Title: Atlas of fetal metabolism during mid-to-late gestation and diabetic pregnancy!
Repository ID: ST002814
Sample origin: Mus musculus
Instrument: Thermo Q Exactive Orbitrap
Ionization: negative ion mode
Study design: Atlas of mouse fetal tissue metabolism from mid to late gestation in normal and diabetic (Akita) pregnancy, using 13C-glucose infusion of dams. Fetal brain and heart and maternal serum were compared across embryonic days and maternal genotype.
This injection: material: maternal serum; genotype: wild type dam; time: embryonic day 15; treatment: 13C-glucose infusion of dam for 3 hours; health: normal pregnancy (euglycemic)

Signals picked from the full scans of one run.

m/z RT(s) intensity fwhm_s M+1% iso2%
640.238 301 1.8e4 12 - -
269.247 301 1.7e4 31 - -
85.003 301 1.7e4 25 - -
283.077 304 1.7e5 34 13 -
209.967 304 1.2e5 19 - -
136.039 304 1.0e5 31 - -
285.064 304 9.8e4 19 - -
115.002 304 7.5e4 18 - -
290.081 304 6.8e4 19 - -
265.056 304 5.8e4 43 - -
241.037 304 5.6e4 47 - -
116.049 304 5.5e4 28 - -
230.102 304 4.3e4 37 - -
142.990 304 4.2e4 22 - -
395.030 304 4.0e4 31 - -
142.065 304 3.6e4 25 - -
162.055 304 3.4e4 31 - -
176.001 304 3.1e4 31 - -
204.079 304 3.0e4 28 - -
447.136 304 3.0e4 22 - -
288.075 304 2.4e4 15 - -
451.134 304 2.2e4 19 - -
365.134 304 1.7e4 12 - -
225.079 307 2.1e5 28 - -
336.078 307 1.1e5 28 - -
125.004 307 1.1e5 22 - -
145.060 307 9.6e4 34 - -
313.070 307 9.0e4 22 - -
351.062 307 8.0e4 19 - -
182.056 307 5.6e4 25 - -
182.974 307 4.1e4 119 - -
236.003 307 4.1e4 31 - -
305.069 307 3.2e4 28 - -
324.952 307 3.0e4 21 - -
102.062 307 2.4e4 138 - -
432.152 307 2.1e4 19 - -
126.903 310 2.9e5 24 - -
254.014 310 2.0e5 31 10 -
182.938 310 1.1e5 19 - -
102.018 310 8.5e4 40 - -
376.932 310 6.7e4 24 - -
272.971 310 6.2e4 19 - -
300.952 310 5.2e4 24 - -
347.064 310 5.1e4 19 - -
146.972 310 4.9e4 24 - -
203.052 310 4.8e4 31 - -
315.038 310 4.3e4 19 - -
203.115 310 4.2e4 34 - -
299.954 310 4.1e4 21 - -
285.092 310 3.6e4 24 - -
203.003 310 3.5e4 25 - -
106.979 310 2.9e4 19 - -
342.096 310 2.8e4 12 - -
306.941 310 2.2e4 19 - -
346.080 313 1.5e5 25 - -
137.034 313 1.5e5 34 - -
199.110 313 1.1e5 31 - -
187.060 313 1.1e5 34 - -
125.027 313 9.1e4 19 - -
421.110 313 8.6e4 22 - -
124.985 313 8.1e4 22 - -
124.952 313 7.2e4 24 - -
125.989 313 7.0e4 24 - -
124.986 313 5.0e4 25 - -
157.060 313 4.8e4 40 - -
387.116 313 4.2e4 15 - -
422.113 313 4.2e4 18 - -
167.033 313 3.8e4 31 - -
121.049 313 3.5e4 25 - -
154.049 313 3.2e4 28 - -
182.949 313 3.0e4 31 - -
424.120 313 2.8e4 15 - -
329.064 313 2.7e4 19 - -
105.934 313 2.0e4 75 - -
129.999 313 1.8e4 56 - -
75.007 316 3.0e5 50 - -
325.035 316 2.3e5 18 - -
259.129 316 1.9e5 37 20 -
199.005 316 1.4e5 25 - -
347.017 316 1.1e5 22 - -
124.974 316 1.1e5 24 - -
425.108 316 1.1e5 28 27 -
199.027 316 9.0e4 25 - -
198.960 316 8.2e4 15 - -
115.002 316 8.0e4 31 - -
199.069 316 7.8e4 15 - -
367.149 316 6.0e4 25 - -
199.044 316 5.6e4 34 - -
225.033 316 5.2e4 34 - -
441.081 316 4.8e4 25 - -
389.084 316 4.8e4 18 - -
199.096 316 4.7e4 65 - -
450.978 316 4.4e4 37 - -
337.079 316 3.7e4 22 - -
407.067 316 3.7e4 19 - -
124.971 316 3.7e4 16 - -
348.095 316 3.4e4 18 - -
376.066 316 3.4e4 37 - -
379.990 316 3.3e4 34 - -
202.118 316 3.0e4 28 - -
124.984 316 2.9e4 19 - -
125.009 316 2.8e4 19 - -
385.134 316 2.7e4 12 - -
304.033 316 2.5e4 37 - -
236.992 316 2.4e4 31 - -
389.131 316 2.2e4 12 - -
158.125 316 1.9e4 106 - -
114.956 316 1.9e4 100 - -
261.148 316 1.9e4 16 - -
221.018 319 2.2e5 37 - -
410.124 319 2.0e5 31 18 -
303.010 319 1.7e5 28 - -
363.105 319 1.6e5 25 - -
421.063 319 1.3e5 22 - -
380.987 319 1.3e5 31 - -
122.974 319 1.1e5 72 - -
420.126 319 1.0e5 31 - -
226.055 319 9.8e4 25 - -
293.113 319 6.9e4 34 - -
284.014 319 5.6e4 25 - -
367.035 319 5.0e4 22 - -
163.037 319 4.8e4 34 - -
371.090 319 4.6e4 15 - -
80.973 319 4.1e4 25 - -
184.934 319 4.0e4 43 - -
312.111 319 3.9e4 25 - -
180.032 319 3.4e4 18 - -
163.003 319 3.4e4 25 - -
190.070 319 3.4e4 34 - -
206.065 319 2.8e4 31 - -
385.086 319 2.8e4 19 - -
299.054 319 2.7e4 15 - -
447.089 319 2.4e4 22 - -
249.148 319 2.2e4 138 - -
127.038 319 2.0e4 40 - -
636.194 319 2.0e4 12 - -
318.995 319 1.8e4 22 - -
78.957 319 1.7e4 15 - -
86.023 319 1.5e4 28 - -
391.063 322 2.7e5 28 15 7
317.017 322 1.6e5 25 - -
302.014 322 4.3e4 25 - -
199.055 322 3.6e4 31 - -
100.039 322 3.4e4 87 - -
157.024 322 2.6e4 40 - -
261.011 322 2.5e4 31 - -
186.964 322 2.2e4 47 - -
422.141 322 1.8e4 19 - -
285.044 322 1.5e4 18 - -
369.059 325 2.4e5 25 11 -
242.077 325 1.6e5 34 - -
146.081 325 1.3e5 34 - -
199.066 325 1.0e5 28 - -
363.072 325 8.4e4 22 - -
327.128 325 6.6e4 28 - -
191.008 325 6.6e4 22 - -
163.082 325 4.7e4 25 - -
265.008 325 4.6e4 37 - -
116.065 325 4.6e4 19 - -
373.100 325 4.2e4 15 - -
163.052 325 3.5e4 22 - -
388.079 325 3.4e4 34 - -
182.976 325 2.4e4 79 - -
451.091 325 2.1e4 12 - -
261.005 325 2.0e4 22 - -
110.023 325 1.9e4 88 - -
443.105 328 3.8e5 22 17 -
372.969 328 3.6e5 34 15 -
171.065 328 3.0e5 41 9 -
383.045 328 2.0e5 19 17 -
85.028 328 1.9e5 44 - -
194.028 328 1.9e5 31 21 -
99.007 328 1.0e5 37 - -
185.041 328 1.0e5 31 - -
182.954 328 9.7e4 78 - -
306.057 328 8.7e4 22 - -
371.973 328 8.7e4 34 - -
182.956 328 8.3e4 34 - -
116.037 328 7.2e4 12 - -
198.964 328 6.4e4 31 - -
199.008 328 6.1e4 22 - -
197.038 328 6.1e4 28 - -
223.027 328 5.3e4 37 - -
345.011 328 4.4e4 37 - -
163.115 328 4.3e4 31 - -
155.044 328 4.0e4 43 - -
197.080 328 3.7e4 44 - -
374.147 328 3.7e4 28 - -
163.006 328 3.6e4 22 - -
184.951 328 3.5e4 182 - -
465.087 328 2.9e4 22 - -
247.043 328 2.8e4 40 - -
402.105 328 2.6e4 25 - -
218.066 328 2.4e4 22 - -
391.031 328 2.3e4 12 - -
267.034 328 2.3e4 28 - -
144.065 328 2.2e4 79 - -
190.034 328 2.2e4 44 - -
116.076 328 2.1e4 22 - -
243.048 328 2.0e4 37 - -
